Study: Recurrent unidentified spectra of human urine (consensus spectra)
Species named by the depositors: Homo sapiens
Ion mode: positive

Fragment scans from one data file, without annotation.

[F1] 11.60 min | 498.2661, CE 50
114.066 | 100

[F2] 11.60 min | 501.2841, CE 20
117.085 | 100

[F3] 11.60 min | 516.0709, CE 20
340.041 | 100; 516.077 | 5; 377.160 | 3; 371.010 | 2; 359.149 | 2; 178.227 | 2

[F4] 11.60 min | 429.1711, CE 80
62.982 | 100; 107.008 | 55; 118.972 | 49; 103.985 | 43; 151.034 | 29; 104.993 | 29;
149.019 | 28; 131.008 | 26; 119.008 | 25; 121.024 | 15

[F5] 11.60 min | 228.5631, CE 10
226.060 | 100; 186.956 | 83; 217.055 | 57; 186.981 | 30; 204.967 | 21; 163.965 | 17;
208.049 | 7; 224.023 | 7; 163.002 | 7; 163.940 | 6

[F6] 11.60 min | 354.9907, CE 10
331.974 | 100; 349.985 | 94; 313.964 | 11; 332.977 | 5; 350.988 | 5; 179.069 | 5;
331.915 | 4; 354.991 | 3; 121.027 | 3; 314.059 | 2

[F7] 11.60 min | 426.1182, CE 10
201.054 | 100; 426.118 | 70; 302.066 | 61; 256.060 | 55; 351.086 | 47; 323.091 | 31;
202.058 | 8; 380.113 | 7; 352.089 | 7; 303.069 | 7

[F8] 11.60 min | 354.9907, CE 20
331.974 | 100; 349.985 | 78; 252.017 | 27; 313.964 | 14; 270.028 | 12; 179.069 | 9;
292.963 | 8; 121.027 | 7; 349.082 | 6; 332.978 | 5

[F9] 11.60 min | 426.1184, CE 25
201.054 | 100; 256.060 | 38; 323.091 | 35; 351.086 | 23; 137.059 | 9; 202.058 | 8;
324.095 | 5; 380.113 | 4; 257.064 | 4; 352.090 | 3

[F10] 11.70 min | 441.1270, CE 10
441.127 | 100; 265.106 | 1; 385.206 | 1; 178.228 | 1

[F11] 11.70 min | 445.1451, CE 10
445.143 | 100; 385.207 | 16; 385.071 | 3; 320.136 | 3; 417.104 | 2; 326.815 | 2;
403.082 | 2; 427.167 | 2; 124.903 | 2; 379.951 | 2

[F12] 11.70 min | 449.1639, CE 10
449.164 | 100; 403.091 | 9; 312.218 | 5; 313.226 | 3; 408.023 | 2; 362.201 | 2;
421.102 | 1; 213.076 | 1; 273.132 | 1; 390.050 | 1

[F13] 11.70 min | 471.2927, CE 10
471.292 | 100; 229.130 | 19; 391.156 | 1; 114.065 | 1; 463.007 | 1; 148.178 | 1;
431.122 | 1; 351.106 | 1; 374.028 | 1; 222.949 | 1

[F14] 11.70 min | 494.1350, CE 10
494.135 | 100; 139.075 | 4; 201.130 | 3; 367.820 | 3; 418.143 | 3; 227.905 | 3;
89.869 | 3; 278.981 | 3; 161.204 | 2; 129.107 | 2

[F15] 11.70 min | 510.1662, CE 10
451.129 | 100; 510.164 | 9; 178.229 | 4; 298.744 | 3; 220.893 | 3; 247.773 | 3;
437.046 | 3; 124.947 | 3; 386.079 | 3; 52.083 | 3

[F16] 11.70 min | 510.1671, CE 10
451.129 | 100; 510.167 | 8; 300.056 | 2; 420.846 | 2; 213.058 | 2; 108.119 | 2;
497.224 | 2

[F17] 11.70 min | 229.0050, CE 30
158.988 | 100; 201.010 | 10; 168.972 | 10; 140.978 | 7; 182.999 | 6; 186.983 | 6;
151.039 | 5; 187.035 | 4; 200.919 | 4; 105.070 | 4

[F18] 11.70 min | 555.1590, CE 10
475.201 | 100; 354.182 | 72; 330.149 | 28; 220.105 | 10; 219.102 | 7; 466.430 | 6;
310.161 | 6; 459.838 | 6; 318.331 | 5; 513.931 | 5

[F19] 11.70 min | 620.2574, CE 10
560.225 | 100; 190.811 | 6; 53.009 | 6; 349.763 | 5; 374.675 | 5; 506.982 | 5;
117.895 | 5; 579.615 | 5; 392.009 | 5; 403.014 | 5

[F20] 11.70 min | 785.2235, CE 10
496.092 | 100; 672.164 | 4; 344.655 | 3; 515.764 | 3; 695.895 | 3; 211.840 | 3;
676.042 | 3; 402.198 | 3; 705.432 | 3; 84.083 | 3

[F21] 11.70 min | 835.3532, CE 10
429.171 | 100

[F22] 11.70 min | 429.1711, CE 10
429.171 | 100; 429.205 | 1

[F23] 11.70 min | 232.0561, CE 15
232.056 | 100; 214.178 | 87; 196.168 | 34; 152.069 | 20; 161.131 | 5

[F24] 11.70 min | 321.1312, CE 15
321.132 | 100; 298.069 | 3; 280.059 | 2; 302.166 | 2; 256.909 | 2; 287.893 | 2;
61.907 | 2; 303.161 | 2; 90.886 | 2; 144.098 | 2

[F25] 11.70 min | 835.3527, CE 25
429.171 | 100; 189.087 | 3

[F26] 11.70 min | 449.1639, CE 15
449.164 | 100; 403.128 | 9; 273.131 | 9; 421.140 | 5; 273.076 | 4; 381.041 | 3;
387.873 | 3; 336.263 | 3; 312.883 | 3; 367.163 | 2

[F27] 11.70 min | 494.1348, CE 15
494.135 | 100; 318.134 | 3; 111.889 | 2; 414.037 | 2; 111.930 | 2; 440.193 | 2;
169.208 | 2; 241.149 | 2; 161.038 | 2; 480.525 | 2

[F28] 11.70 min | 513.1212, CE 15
337.089 | 100; 513.117 | 53; 178.228 | 11; 337.162 | 8; 199.022 | 6; 469.697 | 6;
411.195 | 6; 164.066 | 6; 305.944 | 6; 166.951 | 5

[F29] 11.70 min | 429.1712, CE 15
429.171 | 100; 253.141 | 1

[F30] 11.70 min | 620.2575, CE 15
560.224 | 100; 178.227 | 14; 384.192 | 10; 269.162 | 7; 405.068 | 6; 209.128 | 6;
450.383 | 5; 62.065 | 5; 102.004 | 5; 381.100 | 5

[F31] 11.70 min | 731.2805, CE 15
555.249 | 100; 561.150 | 44; 385.118 | 33; 403.128 | 33; 543.141 | 20; 471.119 | 15;
501.129 | 11; 445.138 | 8; 731.281 | 8; 649.876 | 3

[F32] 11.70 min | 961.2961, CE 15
290.139 | 100; 672.165 | 19; 469.093 | 11; 592.198 | 10; 312.121 | 7; 514.151 | 6;
636.188 | 5; 291.142 | 4; 124.112 | 2

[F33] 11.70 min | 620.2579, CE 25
384.193 | 100; 560.225 | 38; 176.071 | 11; 209.129 | 6; 255.112 | 5; 384.235 | 5;
311.754 | 5; 562.105 | 5; 600.142 | 5; 598.787 | 5

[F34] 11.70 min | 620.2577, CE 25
384.192 | 100; 560.225 | 38; 444.170 | 9; 209.129 | 9; 176.071 | 6; 456.809 | 5;
239.995 | 4; 112.997 | 4; 372.955 | 4; 493.701 | 4

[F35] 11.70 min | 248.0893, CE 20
248.092 | 100; 224.985 | 27; 230.139 | 27; 222.019 | 19; 207.016 | 11; 230.083 | 11;
192.008 | 10; 204.009 | 9; 177.992 | 9; 224.927 | 8

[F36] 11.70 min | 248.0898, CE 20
248.092 | 100; 224.985 | 66; 242.995 | 15; 194.974 | 11; 222.019 | 9; 207.017 | 9;
224.973 | 8; 225.097 | 8; 230.084 | 7; 224.928 | 7

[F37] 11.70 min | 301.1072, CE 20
259.085 | 100; 277.096 | 14; 190.003 | 13; 282.101 | 10; 241.075 | 7; 260.045 | 6;
255.113 | 5; 283.108 | 5

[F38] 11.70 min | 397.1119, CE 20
221.080 | 100; 397.111 | 37; 175.112 | 12; 221.025 | 12; 178.226 | 7; 114.066 | 5;
221.128 | 3; 133.937 | 3; 132.160 | 3; 227.225 | 2

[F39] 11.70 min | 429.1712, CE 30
429.171 | 100; 327.139 | 1; 253.142 | 1

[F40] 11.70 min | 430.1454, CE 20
430.144 | 100; 382.177 | 35; 182.118 | 29; 285.070 | 15; 237.102 | 6; 350.160 | 6;
394.191 | 4; 362.009 | 4; 415.480 | 4; 136.076 | 4

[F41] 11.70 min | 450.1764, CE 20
199.076 | 100; 213.091 | 10; 274.107 | 9; 330.029 | 5; 275.075 | 3; 274.079 | 3;
275.091 | 3; 273.132 | 2; 274.134 | 2

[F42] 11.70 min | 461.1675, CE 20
461.168 | 100; 189.006 | 42; 170.995 | 32; 277.058 | 18; 259.047 | 17; 247.129 | 10;
178.214 | 10; 187.107 | 8; 329.084 | 8; 130.065 | 6

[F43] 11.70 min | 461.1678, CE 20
461.167 | 100; 189.006 | 39; 170.995 | 38; 259.048 | 19; 247.129 | 16; 277.058 | 15;
178.227 | 14; 285.075 | 9; 267.052 | 9; 97.923 | 6

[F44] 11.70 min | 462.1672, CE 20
462.168 | 100; 260.046 | 52; 278.056 | 40; 190.004 | 10; 438.987 | 5; 268.051 | 5;
171.993 | 5; 439.842 | 4; 304.074 | 4; 163.091 | 4

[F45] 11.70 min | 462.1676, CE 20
462.167 | 100; 260.046 | 66; 278.056 | 37; 178.230 | 15; 286.108 | 14; 190.004 | 13;
171.993 | 8; 189.006 | 8; 219.001 | 6; 286.143 | 6

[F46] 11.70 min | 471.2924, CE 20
229.129 | 100; 471.292 | 21; 178.226 | 4; 295.152 | 3

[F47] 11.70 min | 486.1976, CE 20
486.199 | 100; 440.067 | 4; 310.101 | 4; 310.167 | 3; 134.153 | 3; 125.165 | 3;
222.039 | 3; 102.133 | 2; 72.900 | 2; 152.050 | 1

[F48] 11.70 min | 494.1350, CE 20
494.134 | 100; 318.134 | 10; 360.078 | 8; 417.164 | 6; 450.142 | 5; 139.076 | 5;
422.919 | 4; 339.108 | 4; 197.984 | 4; 374.045 | 4

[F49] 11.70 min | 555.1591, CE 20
354.182 | 100; 209.129 | 26; 219.102 | 24; 330.149 | 16; 220.106 | 16; 463.015 | 5;
316.310 | 4; 482.397 | 4; 383.436 | 4; 158.185 | 4

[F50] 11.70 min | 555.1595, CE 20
354.182 | 100; 330.149 | 23; 209.129 | 20; 219.102 | 11; 220.105 | 6; 475.201 | 5;
134.987 | 5; 376.197 | 5; 132.119 | 4; 486.267 | 4

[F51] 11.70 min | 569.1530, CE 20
259.085 | 100; 393.122 | 42; 241.074 | 21; 417.107 | 15; 277.096 | 10; 357.085 | 9;
301.096 | 5; 460.135 | 3; 525.505 | 3; 520.119 | 3

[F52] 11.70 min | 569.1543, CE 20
259.085 | 100; 393.122 | 49; 241.075 | 41; 417.107 | 15; 178.228 | 9; 301.097 | 8;
357.086 | 7; 277.096 | 6; 471.153 | 3; 516.628 | 3

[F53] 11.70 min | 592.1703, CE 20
259.086 | 100; 458.150 | 99; 416.139 | 90; 241.075 | 46; 301.096 | 31; 178.227 | 19;
417.106 | 15; 315.075 | 8; 532.152 | 8; 412.145 | 7

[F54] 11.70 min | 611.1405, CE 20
278.056 | 100; 260.045 | 93; 435.109 | 79; 431.115 | 34; 477.121 | 24; 189.005 | 14;
356.070 | 10; 170.995 | 10; 418.069 | 7; 171.993 | 7

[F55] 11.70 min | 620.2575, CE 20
560.224 | 100; 384.192 | 52; 444.172 | 7; 218.119 | 7; 269.161 | 7; 405.199 | 7;
463.958 | 6; 93.946 | 6; 52.034 | 6; 582.919 | 6

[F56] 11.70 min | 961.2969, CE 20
290.139 | 100; 291.143 | 41; 469.095 | 9; 470.098 | 8; 168.102 | 5; 312.121 | 5;
124.112 | 4; 178.226 | 3; 593.202 | 2; 190.084 | 2

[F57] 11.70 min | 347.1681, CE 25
347.168 | 100; 287.103 | 1; 301.119 | 1; 125.096 | 1; 126.099 | 1; 144.110 | 1;
143.106 | 1; 270.142 | 1; 286.108 | 1; 186.120 | 1

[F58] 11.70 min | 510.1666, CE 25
451.129 | 100; 317.070 | 10; 334.128 | 4; 200.954 | 4; 334.164 | 4; 193.955 | 4;
111.128 | 4; 284.317 | 4; 133.955 | 4; 122.831 | 4

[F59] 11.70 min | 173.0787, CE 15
173.079 | 100; 149.941 | 2; 150.014 | 1; 131.930 | 1; 131.086 | 1

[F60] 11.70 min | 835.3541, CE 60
429.171 | 100; 361.183 | 18; 239.087 | 18; 151.034 | 12; 195.061 | 11; 389.178 | 10;
243.120 | 8; 107.008 | 8; 131.008 | 6; 193.045 | 6
